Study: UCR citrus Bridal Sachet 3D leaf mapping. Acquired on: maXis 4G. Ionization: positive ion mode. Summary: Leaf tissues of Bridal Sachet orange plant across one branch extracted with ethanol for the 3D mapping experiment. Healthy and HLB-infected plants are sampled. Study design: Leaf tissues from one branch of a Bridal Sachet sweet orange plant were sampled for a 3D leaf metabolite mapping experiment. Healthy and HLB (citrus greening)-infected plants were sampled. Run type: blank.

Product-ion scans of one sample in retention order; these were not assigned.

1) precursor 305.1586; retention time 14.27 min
m/z: 82.939 Int.: 35
m/z: 92.053 Int.: 37
m/z: 148.923 Int.: 13
m/z: 164.079 Int.: 21
m/z: 170.969 Int.: 27
m/z: 213.237 Int.: 19
m/z: 262.924 Int.: 20
m/z: 287.181 Int.: 13
m/z: 303.144 Int.: 140
m/z: 305.157 Int.: 999

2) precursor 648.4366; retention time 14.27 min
m/z: 133.083 Int.: 107
m/z: 137.126 Int.: 84
m/z: 206.896 Int.: 102
m/z: 226.957 Int.: 122
m/z: 233.183 Int.: 99
m/z: 255.054 Int.: 82
m/z: 271.068 Int.: 89
m/z: 277.215 Int.: 206
m/z: 447.272 Int.: 82
m/z: 478.287 Int.: 107
m/z: 507.986 Int.: 82
m/z: 581.373 Int.: 535
m/z: 582.374 Int.: 166
m/z: 648.432 Int.: 999

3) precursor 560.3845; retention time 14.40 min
m/z: 89.055 Int.: 318
m/z: 133.084 Int.: 469
m/z: 147.079 Int.: 358
m/z: 165.091 Int.: 272
m/z: 177.109 Int.: 464
m/z: 226.954 Int.: 192
m/z: 233.188 Int.: 838
m/z: 277.220 Int.: 424
m/z: 295.691 Int.: 257
m/z: 447.264 Int.: 267
m/z: 493.319 Int.: 328
m/z: 547.353 Int.: 212
m/z: 558.293 Int.: 257
m/z: 560.386 Int.: 999

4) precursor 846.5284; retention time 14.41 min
m/z: 163.000 Int.: 28
m/z: 183.098 Int.: 30
m/z: 233.196 Int.: 31
m/z: 271.151 Int.: 28
m/z: 287.140 Int.: 32
m/z: 311.294 Int.: 36
m/z: 507.279 Int.: 38
m/z: 523.281 Int.: 28
m/z: 611.320 Int.: 30
m/z: 713.444 Int.: 116
m/z: 842.558 Int.: 66
m/z: 842.669 Int.: 50
m/z: 843.571 Int.: 85
m/z: 846.526 Int.: 999

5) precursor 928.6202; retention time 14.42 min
m/z: 89.056 Int.: 289
m/z: 133.083 Int.: 172
m/z: 177.110 Int.: 101
m/z: 233.190 Int.: 193
m/z: 277.217 Int.: 151
m/z: 303.146 Int.: 68
m/z: 317.878 Int.: 65
m/z: 713.438 Int.: 82
m/z: 757.470 Int.: 246
m/z: 758.491 Int.: 135
m/z: 801.498 Int.: 153
m/z: 802.503 Int.: 71
m/z: 911.585 Int.: 76
m/z: 928.620 Int.: 999

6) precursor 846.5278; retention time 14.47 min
m/z: 90.976 Int.: 26
m/z: 311.299 Int.: 33
m/z: 435.221 Int.: 33
m/z: 507.287 Int.: 24
m/z: 523.275 Int.: 27
m/z: 713.447 Int.: 132
m/z: 714.452 Int.: 54
m/z: 758.476 Int.: 30
m/z: 774.440 Int.: 29
m/z: 825.551 Int.: 30
m/z: 842.570 Int.: 91
m/z: 843.583 Int.: 45
m/z: 843.673 Int.: 27
m/z: 846.529 Int.: 999

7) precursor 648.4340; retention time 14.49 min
m/z: 89.055 Int.: 190
m/z: 90.973 Int.: 252
m/z: 133.082 Int.: 166
m/z: 184.888 Int.: 91
m/z: 226.949 Int.: 112
m/z: 233.193 Int.: 140
m/z: 277.216 Int.: 265
m/z: 400.021 Int.: 114
m/z: 442.925 Int.: 86
m/z: 481.357 Int.: 120
m/z: 581.371 Int.: 276
m/z: 582.366 Int.: 164
m/z: 645.374 Int.: 96
m/z: 648.440 Int.: 999

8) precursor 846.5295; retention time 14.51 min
m/z: 147.068 Int.: 31
m/z: 199.094 Int.: 41
m/z: 232.089 Int.: 31
m/z: 271.149 Int.: 28
m/z: 376.208 Int.: 26
m/z: 456.271 Int.: 26
m/z: 507.284 Int.: 30
m/z: 595.334 Int.: 36
m/z: 611.339 Int.: 34
m/z: 713.452 Int.: 90
m/z: 714.453 Int.: 28
m/z: 842.578 Int.: 119
m/z: 844.569 Int.: 36
m/z: 846.529 Int.: 999

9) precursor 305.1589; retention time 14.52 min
m/z: 80.935 Int.: 21
m/z: 115.033 Int.: 19
m/z: 152.956 Int.: 13
m/z: 178.074 Int.: 15
m/z: 185.031 Int.: 29
m/z: 212.235 Int.: 65
m/z: 217.065 Int.: 15
m/z: 289.122 Int.: 20
m/z: 303.140 Int.: 72
m/z: 305.157 Int.: 999

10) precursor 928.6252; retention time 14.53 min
m/z: 87.042 Int.: 138
m/z: 89.056 Int.: 150
m/z: 107.065 Int.: 85
m/z: 121.065 Int.: 93
m/z: 147.076 Int.: 178
m/z: 226.951 Int.: 168
m/z: 233.187 Int.: 183
m/z: 287.146 Int.: 112
m/z: 713.446 Int.: 105
m/z: 757.483 Int.: 176
m/z: 801.499 Int.: 112
m/z: 911.604 Int.: 228
m/z: 912.602 Int.: 92
m/z: 928.625 Int.: 999

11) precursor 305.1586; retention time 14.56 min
m/z: 91.051 Int.: 137
m/z: 107.015 Int.: 35
m/z: 187.086 Int.: 26
m/z: 212.231 Int.: 92
m/z: 303.137 Int.: 44
m/z: 303.293 Int.: 39
m/z: 305.159 Int.: 999

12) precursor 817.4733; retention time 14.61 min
m/z: 94.999 Int.: 56
m/z: 133.086 Int.: 83
m/z: 200.947 Int.: 69
m/z: 226.953 Int.: 120
m/z: 257.002 Int.: 56
m/z: 324.226 Int.: 66
m/z: 335.265 Int.: 73
m/z: 454.967 Int.: 61
m/z: 570.767 Int.: 54
m/z: 576.227 Int.: 56
m/z: 683.880 Int.: 54
m/z: 815.477 Int.: 238
m/z: 815.681 Int.: 66
m/z: 817.479 Int.: 999

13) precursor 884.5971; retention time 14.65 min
m/z: 87.039 Int.: 41
m/z: 89.055 Int.: 44
m/z: 133.085 Int.: 94
m/z: 147.076 Int.: 54
m/z: 163.111 Int.: 32
m/z: 165.088 Int.: 52
m/z: 233.188 Int.: 135
m/z: 277.216 Int.: 82
m/z: 530.338 Int.: 35
m/z: 631.822 Int.: 29
m/z: 723.692 Int.: 30
m/z: 867.577 Int.: 66
m/z: 868.567 Int.: 48
m/z: 884.597 Int.: 999

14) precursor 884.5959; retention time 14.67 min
m/z: 87.039 Int.: 54
m/z: 89.055 Int.: 162
m/z: 121.060 Int.: 75
m/z: 133.082 Int.: 87
m/z: 177.114 Int.: 57
m/z: 233.188 Int.: 96
m/z: 275.236 Int.: 73
m/z: 277.200 Int.: 70
m/z: 835.408 Int.: 120
m/z: 843.406 Int.: 59
m/z: 844.732 Int.: 77
m/z: 867.580 Int.: 100
m/z: 868.581 Int.: 105
m/z: 884.596 Int.: 999

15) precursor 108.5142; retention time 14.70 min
m/z: 77.988 Int.: 89
m/z: 86.999 Int.: 999
m/z: 92.943 Int.: 94
m/z: 96.004 Int.: 216
m/z: 98.008 Int.: 389
m/z: 99.941 Int.: 127
m/z: 105.011 Int.: 258
m/z: 106.013 Int.: 117
m/z: 106.043 Int.: 145
m/z: 107.008 Int.: 127

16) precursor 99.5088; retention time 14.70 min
m/z: 77.998 Int.: 64
m/z: 87.001 Int.: 298
m/z: 87.984 Int.: 56
m/z: 88.002 Int.: 155
m/z: 88.999 Int.: 109
m/z: 96.006 Int.: 154
m/z: 97.005 Int.: 999
m/z: 98.001 Int.: 86

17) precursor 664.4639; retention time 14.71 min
m/z: 89.056 Int.: 175
m/z: 121.059 Int.: 51
m/z: 131.072 Int.: 39
m/z: 133.087 Int.: 119
m/z: 147.079 Int.: 41
m/z: 209.113 Int.: 46
m/z: 233.190 Int.: 163
m/z: 250.933 Int.: 47
m/z: 277.214 Int.: 96
m/z: 321.243 Int.: 51
m/z: 397.247 Int.: 40
m/z: 647.434 Int.: 141
m/z: 648.424 Int.: 160
m/z: 664.468 Int.: 999

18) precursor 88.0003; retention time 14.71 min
m/z: 86.002 Int.: 999

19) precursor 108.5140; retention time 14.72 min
m/z: 78.006 Int.: 40
m/z: 79.993 Int.: 40
m/z: 86.002 Int.: 174
m/z: 87.000 Int.: 999
m/z: 87.999 Int.: 40
m/z: 90.941 Int.: 62
m/z: 95.008 Int.: 49
m/z: 96.005 Int.: 812
m/z: 96.061 Int.: 51
m/z: 98.013 Int.: 115
m/z: 98.943 Int.: 66
m/z: 99.006 Int.: 118
m/z: 99.944 Int.: 40
m/z: 106.012 Int.: 79

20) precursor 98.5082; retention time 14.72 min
m/z: 87.000 Int.: 999
m/z: 88.001 Int.: 118
m/z: 88.998 Int.: 61
m/z: 96.006 Int.: 328
m/z: 97.005 Int.: 395

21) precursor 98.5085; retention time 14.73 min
m/z: 77.993 Int.: 45
m/z: 86.001 Int.: 75
m/z: 86.999 Int.: 999
m/z: 88.001 Int.: 52
m/z: 95.008 Int.: 59
m/z: 96.005 Int.: 765
m/z: 97.006 Int.: 269

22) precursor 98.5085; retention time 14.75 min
m/z: 77.994 Int.: 58
m/z: 87.001 Int.: 999
m/z: 88.001 Int.: 41
m/z: 96.005 Int.: 647
m/z: 97.005 Int.: 288

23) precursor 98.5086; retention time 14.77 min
m/z: 87.001 Int.: 999
m/z: 87.993 Int.: 44
m/z: 91.981 Int.: 44
m/z: 95.007 Int.: 45
m/z: 96.006 Int.: 813
m/z: 97.006 Int.: 94

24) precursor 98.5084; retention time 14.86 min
m/z: 87.000 Int.: 971
m/z: 90.944 Int.: 98
m/z: 96.006 Int.: 999

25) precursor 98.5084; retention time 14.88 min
m/z: 87.000 Int.: 999
m/z: 96.006 Int.: 693

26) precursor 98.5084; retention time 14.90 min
m/z: 77.994 Int.: 46
m/z: 87.000 Int.: 999
m/z: 96.005 Int.: 616
m/z: 97.005 Int.: 50

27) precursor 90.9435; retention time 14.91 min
m/z: 76.012 Int.: 121
m/z: 77.992 Int.: 143
m/z: 87.001 Int.: 999
m/z: 87.999 Int.: 533
m/z: 88.019 Int.: 478
m/z: 88.999 Int.: 154
m/z: 90.943 Int.: 247

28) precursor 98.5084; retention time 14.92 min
m/z: 77.995 Int.: 107
m/z: 87.000 Int.: 999
m/z: 95.009 Int.: 45
m/z: 96.006 Int.: 917
m/z: 97.007 Int.: 41

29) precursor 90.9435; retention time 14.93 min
m/z: 79.012 Int.: 111
m/z: 85.019 Int.: 86
m/z: 87.000 Int.: 999
m/z: 87.101 Int.: 65
m/z: 88.000 Int.: 242
m/z: 88.019 Int.: 434
m/z: 90.945 Int.: 246

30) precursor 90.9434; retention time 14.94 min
m/z: 78.995 Int.: 183
m/z: 86.997 Int.: 999
m/z: 87.038 Int.: 81
m/z: 88.000 Int.: 730
m/z: 88.017 Int.: 223
m/z: 88.997 Int.: 117

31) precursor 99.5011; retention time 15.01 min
m/z: 87.000 Int.: 999
m/z: 88.989 Int.: 100
m/z: 90.946 Int.: 301
m/z: 96.007 Int.: 786
